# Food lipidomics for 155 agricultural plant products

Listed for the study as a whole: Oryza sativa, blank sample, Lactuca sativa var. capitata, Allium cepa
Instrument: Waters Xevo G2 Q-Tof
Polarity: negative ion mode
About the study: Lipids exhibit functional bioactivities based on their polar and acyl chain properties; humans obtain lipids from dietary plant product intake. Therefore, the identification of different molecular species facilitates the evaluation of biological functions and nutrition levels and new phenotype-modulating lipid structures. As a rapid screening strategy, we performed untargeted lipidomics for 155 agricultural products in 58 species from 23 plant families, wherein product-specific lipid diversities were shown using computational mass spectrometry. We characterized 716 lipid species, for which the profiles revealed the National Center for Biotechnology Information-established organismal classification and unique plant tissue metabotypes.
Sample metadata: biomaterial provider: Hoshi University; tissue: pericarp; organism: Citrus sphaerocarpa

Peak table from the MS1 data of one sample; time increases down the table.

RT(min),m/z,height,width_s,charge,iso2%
8.96,144.878,2.3e2,2,-,-
8.96,133.015,2.0e2,2,-,-
8.96,148.050,1.6e2,3,-,-
8.96,324.707,1.3e2,1,-,-
8.96,430.634,1.3e2,3,-,-
8.97,144.923,3.5e2,1,-,-
8.97,146.882,1.8e2,1,-,-
8.97,160.841,1.4e2,2,-,-
8.97,673.478,1.3e2,5,-,-
8.97,119.025,2.3e2,2,-,-
8.97,162.845,1.9e2,2,-,-
8.98,106.041,4.0e2,2,-,-
8.98,100.936,6.1e2,2,-,-
8.98,672.465,3.6e2,5,-,-
8.99,669.451,5.2e2,2,-,-
8.99,199.803,2.4e2,2,-,-
8.99,219.847,5.0e2,6,-,-
9.00,221.843,4.2e2,2,-,-
9.00,197.808,2.8e2,3,-,-
9.00,159.979,2.2e2,2,-,-
9.00,187.942,5.8e2,1,-,-
9.00,161.912,2.9e2,2,-,-
9.01,231.932,2.4e2,1,-,-
9.02,322.716,3.8e2,7,-,-
9.02,320.718,3.7e2,9,-,-
9.02,288.752,3.5e2,2,-,-
9.02,243.953,2.3e2,1,-,-
9.02,191.019,6.3e2,8,-,-
9.03,697.473,5.6e2,1,-,-
9.03,300.200,2.5e2,1,-,-
9.03,693.453,1.8e2,7,-,-
9.04,672.475,3.3e2,3,-,-
9.04,146.878,1.4e2,3,-,-
9.05,197.805,5.1e2,4,-,-
9.05,111.010,2.7e2,6,-,-
9.05,195.810,2.6e2,2,-,-
9.05,255.827,4.4e2,2,-,-
9.05,121.040,1.5e2,3,-,-
9.06,199.808,1.6e2,4,-,-
9.07,123.057,2.3e2,2,-,-
9.07,142.882,3.1e2,2,-,-
9.07,169.877,2.2e2,2,-,-
9.07,160.843,1.8e2,3,-,-
9.08,322.726,2.3e2,3,-,-
9.08,243.896,2.3e2,1,-,-
9.08,221.839,2.2e2,3,-,-
9.09,144.882,4.0e2,5,-,-
9.09,673.466,2.0e2,2,-,-
9.09,300.202,3.5e2,3,-,-
9.09,187.943,1.8e2,6,-,-
9.10,159.976,3.1e2,5,-,-
9.10,672.461,2.9e2,2,-,-
9.10,324.712,2.3e2,1,-,-
9.10,101.934,2.1e2,6,-,-
9.11,669.457,2.8e2,2,-,-
9.11,121.041,1.7e2,3,-,-
9.11,112.986,1.6e2,1,-,-
9.12,159.973,2.3e2,2,-,-
9.12,197.806,5.3e2,2,-,-
9.12,195.814,3.6e2,2,-,-
9.13,320.717,2.7e2,5,-,-
9.13,673.471,2.1e2,2,-,-
9.14,695.470,3.9e2,3,-,-
9.14,697.481,2.8e2,4,-,-
9.14,319.225,1.5e2,2,-,-
9.14,119.948,1.9e2,2,-,-
9.14,111.008,4.8e2,1,-,-
9.14,119.028,3.5e2,2,-,-
9.15,322.713,2.4e2,3,-,-
9.15,134.034,2.1e2,3,-,-
9.15,136.053,1.6e2,2,-,-
9.16,124.054,1.8e2,2,-,-
9.17,137.035,1.3e2,4,-,-
9.17,142.879,1.9e2,3,-,-
9.18,109.038,4.4e2,3,-,-
9.18,144.882,4.1e2,3,-,-
9.18,255.823,1.6e2,1,-,-
9.18,111.008,3.2e2,4,-,-
9.18,107.028,1.8e2,2,-,-
9.19,142.883,2.9e2,3,-,-
9.19,148.050,1.4e2,2,-,-
9.19,191.022,4.4e2,2,-,-
9.19,693.450,2.0e2,4,-,-
9.19,137.008,1.7e2,2,-,-
9.20,124.053,1.9e2,3,-,-
9.20,199.801,2.3e2,6,-,-
9.21,959.826,1.9e2,3,-,-
9.21,146.878,1.7e2,4,-,-
9.21,133.048,2.7e2,2,-,-
9.21,734.471,1.3e2,1,-,-
9.23,697.486,4.4e2,2,-,-
9.23,142.879,3.6e2,3,-,-
9.23,137.027,2.1e2,2,-,-
9.23,257.820,1.9e2,2,-,-
9.24,157.933,2.0e2,1,-,-
9.24,121.042,1.8e2,3,-,-
9.24,975.811,4.2e2,3,-,-
9.24,113.000,1.9e2,1,-,-
9.24,177.908,1.3e2,2,-,-
9.24,255.826,1.3e2,2,-,-
9.24,130.040,4.2e2,2,-,-
9.24,197.807,4.1e2,4,-,-
9.24,123.053,1.9e2,3,-,-
9.24,670.458,1.3e2,2,-,-
9.25,219.844,3.5e2,4,-,-
9.26,182.833,2.8e2,1,-,-
9.27,324.710,1.5e2,2,-,-
9.27,485.278,1.4e2,2,-,-
9.27,133.014,1.5e2,4,-,-
9.29,672.476,4.2e2,1,-,-
9.29,111.011,1.8e2,2,-,-
9.29,322.713,2.2e2,2,-,-
9.30,245.939,1.3e2,1,-,-
9.30,696.465,3.0e2,1,-,-
9.31,111.010,2.4e2,1,-,-
9.31,123.056,2.1e2,2,-,-
9.32,144.880,4.6e2,1,-,-
9.32,130.043,3.0e2,1,-,-
9.32,121.042,2.6e2,1,-,-
9.32,187.940,2.3e2,4,-,-
9.32,697.480,2.3e2,4,-,-
9.32,324.716,2.1e2,2,-,-
9.32,219.841,3.6e2,4,-,-
9.32,107.022,2.4e2,1,-,-
9.33,197.809,3.4e2,3,-,-
9.33,243.957,2.5e2,2,-,-
9.33,670.462,1.3e2,4,-,-
9.34,671.469,5.6e2,4,-,-
9.34,322.718,3.5e2,5,-,-
9.34,112.996,2.5e2,2,-,-
9.34,111.007,1.9e2,1,-,-
9.34,669.447,3.0e2,3,-,-
9.34,697.466,2.8e2,1,-,-
9.34,673.472,2.6e2,2,-,-
9.35,219.847,4.4e2,2,-,-
9.35,699.496,3.9e2,2,-,-
9.35,286.757,1.9e2,3,-,-
9.35,150.067,1.4e2,2,-,-
9.36,199.806,5.0e2,2,-,-
9.36,299.199,5.3e2,4,-,-
9.36,320.719,3.9e2,5,-,-
9.36,136.053,2.7e2,2,-,-
9.36,134.896,1.8e2,1,-,-
9.36,160.845,1.3e2,2,-,-
9.37,106.043,3.2e2,3,-,-
9.37,974.823,1.8e2,2,-,-
9.37,142.883,3.8e2,4,-,-
9.38,138.021,1.8e2,2,-,-
9.38,197.815,1.6e2,2,-,-
9.38,695.462,4.0e2,3,1,-
9.38,191.025,3.9e2,2,-,-
9.39,195.811,4.0e2,10,-,-
9.39,111.011,2.6e2,3,-,-
9.39,693.435,2.6e2,3,-,-
9.39,157.927,1.3e2,2,-,-
9.39,109.043,5.6e2,5,-,-
9.39,159.977,1.5e2,3,-,-
9.39,134.038,1.5e2,4,-,-
9.40,137.033,1.7e2,3,-,-
9.41,123.058,3.4e2,1,-,-
9.41,221.844,3.1e2,2,-,-
9.41,139.005,2.0e2,2,-,-
9.41,197.809,3.0e2,2,-,-
9.42,119.947,2.2e2,2,-,-
9.42,293.168,1.8e2,2,-,-
9.43,201.953,3.5e2,2,-,-
9.43,111.008,2.6e2,2,-,-
9.43,106.041,2.0e2,3,-,-
9.43,696.475,1.5e2,2,-,-
9.43,160.892,1.4e2,2,-,-
9.43,320.713,2.9e2,2,-,-
9.43,162.891,2.5e2,1,-,-
9.43,318.717,2.1e2,2,-,-
9.44,286.758,3.8e2,1,-,-
9.44,153.064,1.5e2,2,-,-
9.45,159.973,2.6e2,2,-,-
9.45,123.054,1.7e2,2,-,-
9.45,231.938,1.3e2,3,-,-
9.45,182.838,1.3e2,4,-,-
9.45,116.932,1.3e2,2,-,-
9.46,322.720,2.7e2,2,-,-
9.46,669.451,2.7e2,3,-,-
9.46,696.468,2.0e2,2,-,-
9.47,243.891,1.4e2,2,-,-
9.48,671.463,4.3e2,6,-,-
9.48,124.052,2.6e2,3,-,-
9.48,121.035,1.4e2,2,-,-
9.48,101.934,2.0e2,2,-,-
9.48,151.051,1.7e2,2,-,-
9.48,134.033,1.3e2,2,-,-
9.49,320.714,3.7e2,3,-,-
9.49,123.058,1.9e2,1,-,-
9.49,693.452,1.2e2,3,-,-
9.50,695.467,4.0e2,2,-,-
9.50,157.931,3.2e2,2,-,-
9.50,187.942,1.6e2,3,-,-
9.50,159.977,1.9e2,2,-,-
9.51,221.840,3.6e2,2,-,-
9.51,145.053,1.3e2,2,-,-
9.51,148.050,2.6e2,2,-,-
9.52,671.470,4.8e2,6,-,-
9.52,127.053,1.7e2,1,-,-
9.52,133.014,1.5e2,2,-,-
9.53,197.805,3.8e2,3,-,-
9.53,195.812,3.2e2,3,-,-
9.53,696.462,2.3e2,2,-,-
9.53,144.884,3.2e2,3,-,-
9.53,318.723,1.4e2,3,-,-
9.54,320.718,3.2e2,3,-,-
9.54,263.890,1.6e2,2,-,-
9.54,162.891,1.4e2,2,-,-
9.54,219.846,3.0e2,5,-,-
9.54,669.456,2.2e2,1,-,-
9.55,101.933,1.9e2,2,-,-
9.55,199.803,4.2e2,2,-,-
9.55,123.055,1.5e2,4,-,-
9.56,124.053,2.7e2,2,-,-
9.56,695.465,3.8e2,3,-,-
9.56,195.810,3.8e2,1,-,-
9.56,182.836,2.1e2,1,-,-
9.56,257.820,2.1e2,1,-,-
9.56,159.982,1.3e2,2,-,-
9.57,157.047,1.6e2,2,-,-
9.57,142.883,4.7e2,5,-,-
9.57,322.715,4.2e2,4,-,-
9.57,197.808,3.2e2,12,-,-
9.57,111.009,2.9e2,2,-,-
9.57,691.422,1.5e2,3,-,-
9.57,485.273,1.4e2,3,-,-
9.58,299.199,6.2e2,4,1,-
9.58,698.499,1.6e2,2,-,-
9.58,146.876,1.2e2,4,-,-
9.58,106.041,3.0e2,2,-,-
9.59,697.476,3.6e2,2,-,-
9.60,245.894,1.7e2,2,-,-
9.60,137.037,1.5e2,2,-,-
9.60,195.808,3.8e2,2,-,-
9.61,144.880,5.4e2,4,-,-
9.61,159.977,4.7e2,1,-,-
9.61,182.839,3.1e2,2,-,-
9.61,191.015,2.3e2,1,-,-
9.62,111.011,5.3e2,1,-,-
9.62,672.487,3.3e2,2,-,-
9.62,673.467,2.7e2,1,-,-
9.63,195.807,3.3e2,2,-,-
9.63,699.485,1.8e2,2,-,-
9.63,111.005,1.6e2,2,-,-
9.63,130.041,2.1e2,2,-,-
9.63,697.486,1.6e2,1,-,-
9.63,320.715,3.2e2,2,-,-
9.64,669.447,3.1e2,2,-,-
9.64,123.056,1.6e2,3,-,-
9.64,243.960,1.9e2,1,-,-
9.65,319.238,2.0e2,4,-,-
9.65,142.883,3.8e2,2,-,-
9.65,219.849,2.8e2,1,-,-
9.65,195.812,2.1e2,2,-,-
9.66,159.973,3.6e2,2,-,-
9.66,695.456,4.2e2,2,-,-
9.66,124.052,2.7e2,1,-,-
9.66,162.892,2.0e2,1,-,-
9.66,299.199,3.5e2,3,-,-
9.66,216.938,2.0e2,2,-,-
9.67,133.014,3.1e2,2,-,-
9.67,672.473,2.5e2,3,-,-
9.68,191.022,4.5e2,3,-,-
9.68,430.627,1.2e2,3,-,-
9.68,146.967,5.6e2,2,-,-
9.68,219.841,2.8e2,2,-,-
9.69,200.862,1.5e2,1,-,-
9.69,197.803,4.6e2,2,-,-
9.69,669.445,4.0e2,2,-,-
9.70,697.482,2.9e2,1,-,-
9.70,299.203,5.6e2,4,-,-
9.70,695.453,3.6e2,2,-,-
9.71,142.881,4.4e2,3,-,-
9.71,324.712,2.2e2,3,-,-
9.71,673.475,2.1e2,3,-,-
9.71,177.905,1.7e2,2,-,-
9.71,161.891,1.7e2,2,-,-
9.71,101.934,2.5e2,2,-,-
9.71,195.810,2.2e2,2,-,-
9.71,300.204,2.0e2,3,-,-
9.71,139.009,2.0e2,3,-,-
9.72,137.033,2.2e2,1,-,-
9.73,671.472,4.5e2,4,1,-
9.73,144.882,3.6e2,7,-,-
9.73,134.896,2.1e2,2,-,-
9.73,111.007,1.8e2,2,-,-
9.73,159.979,3.2e2,1,-,-
9.73,112.985,1.7e2,4,-,-
9.73,299.200,5.6e2,2,-,-
9.73,320.716,2.5e2,2,-,-
9.73,139.005,1.7e2,2,-,-
9.74,695.468,3.0e2,2,-,-
9.74,121.042,1.9e2,1,-,-
9.74,255.825,1.4e2,4,-,-
9.75,101.931,1.4e2,2,-,-
9.76,191.018,3.0e2,2,-,-
9.77,136.052,1.6e2,3,-,-
9.77,200.858,1.6e2,2,-,-
9.77,180.864,1.6e2,2,-,-
9.77,672.455,3.8e2,2,-,-
9.78,221.846,3.2e2,2,-,-
9.78,185.915,1.5e2,2,-,-
9.79,146.969,4.0e2,1,-,-
9.79,162.894,1.9e2,2,-,-
9.79,191.022,4.6e2,1,-,-
9.79,142.885,3.1e2,5,-,-
9.79,134.895,1.9e2,2,-,-
9.80,322.717,3.1e2,3,-,-
9.80,185.910,1.5e2,2,-,-
9.80,101.934,2.5e2,2,-,-
9.80,142.882,2.2e2,3,-,-
9.80,127.052,1.7e2,2,-,-
9.80,197.806,3.9e2,3,-,-
9.80,123.059,3.6e2,2,-,-
9.80,137.033,1.8e2,2,-,-
9.81,219.850,3.4e2,2,-,-
9.81,195.812,2.8e2,5,-,-
9.81,209.949,1.8e2,2,-,-
9.82,320.714,5.0e2,1,-,-
9.82,101.938,1.7e2,1,-,-
9.82,187.941,4.0e2,2,-,-
9.82,693.450,1.5e2,1,-,-
9.83,197.810,5.4e2,2,-,-
9.83,324.710,2.3e2,2,-,-
9.84,199.802,3.1e2,2,-,-
9.84,191.022,2.7e2,2,-,-
9.84,697.471,1.5e2,3,-,-
9.85,200.859,2.0e2,3,-,-
9.85,159.976,2.7e2,2,-,-
9.85,322.711,2.4e2,1,-,-
9.85,695.463,4.9e2,4,-,-
9.85,669.446,1.9e2,3,-,-
9.85,111.005,1.6e2,1,-,-
9.86,221.843,2.6e2,2,-,-
9.86,319.224,1.7e2,3,-,-
9.86,219.844,2.7e2,2,-,-
9.86,162.896,1.6e2,2,-,-
9.87,299.198,5.4e2,1,-,-
9.87,106.044,1.9e2,2,-,-
9.87,197.809,4.4e2,9,-,-
9.88,344.188,2.5e2,1,-,-
9.88,146.965,3.2e2,2,-,-
9.89,142.885,2.7e2,3,-,-
9.90,187.945,2.1e2,3,-,-
9.90,144.882,4.8e2,2,-,-
9.90,137.039,1.2e2,2,-,-
9.91,125.035,1.6e2,2,-,-
9.92,160.891,4.1e2,2,-,-
9.92,320.718,4.1e2,1,-,-
9.92,201.955,1.3e2,2,-,-
9.92,142.880,4.7e2,3,-,-
9.93,344.190,1.7e2,2,-,-
9.93,123.055,2.5e2,2,-,-
9.94,162.890,1.5e2,5,-,-
9.94,124.054,1.3e2,3,-,-
9.95,101.934,2.2e2,5,-,-
9.95,219.843,3.9e2,1,-,-
9.95,182.837,3.2e2,1,-,-
9.95,106.041,2.5e2,3,-,-
9.95,671.469,5.2e2,2,-,-
9.95,322.718,3.6e2,5,-,-
9.96,142.884,4.7e2,1,-,-
9.96,322.713,4.0e2,3,-,-
9.96,136.047,1.6e2,3,-,-
9.96,111.007,2.8e2,2,-,-
9.97,195.813,2.4e2,3,-,-
9.97,670.463,2.1e2,1,-,-
9.97,191.022,5.2e2,1,-,-
9.98,300.202,3.4e2,3,-,-
9.99,671.460,4.9e2,8,-,-
9.99,485.287,2.2e2,2,-,-
10.00,219.848,3.8e2,2,-,-
10.00,144.880,3.8e2,2,-,-
10.00,182.838,1.4e2,4,-,-
10.01,180.858,1.5e2,2,-,-
10.01,199.805,1.7e2,3,-,-
10.01,156.980,1.5e2,2,-,-
10.02,133.014,3.6e2,1,-,-
10.02,138.018,2.5e2,1,-,-
10.02,106.037,2.4e2,2,-,-
10.03,122.037,1.8e2,2,-,-
10.03,139.006,1.8e2,1,-,-
10.03,695.460,2.1e2,1,-,-
10.03,324.717,2.0e2,3,-,-
10.04,162.893,1.6e2,1,-,-
10.05,693.447,1.6e2,3,-,-
10.05,109.038,4.3e2,2,-,-
10.05,106.040,1.3e2,4,-,-
10.06,115.921,2.1e2,2,-,-
10.07,142.882,4.2e2,3,-,-
10.07,219.843,2.6e2,1,-,-
10.08,137.007,2.0e2,2,-,-
10.08,123.058,1.5e2,2,-,-
10.08,672.461,1.3e2,2,-,-
10.08,109.043,6.2e2,1,-,-
10.08,162.891,1.5e2,2,-,-
10.08,219.855,3.4e2,2,-,-
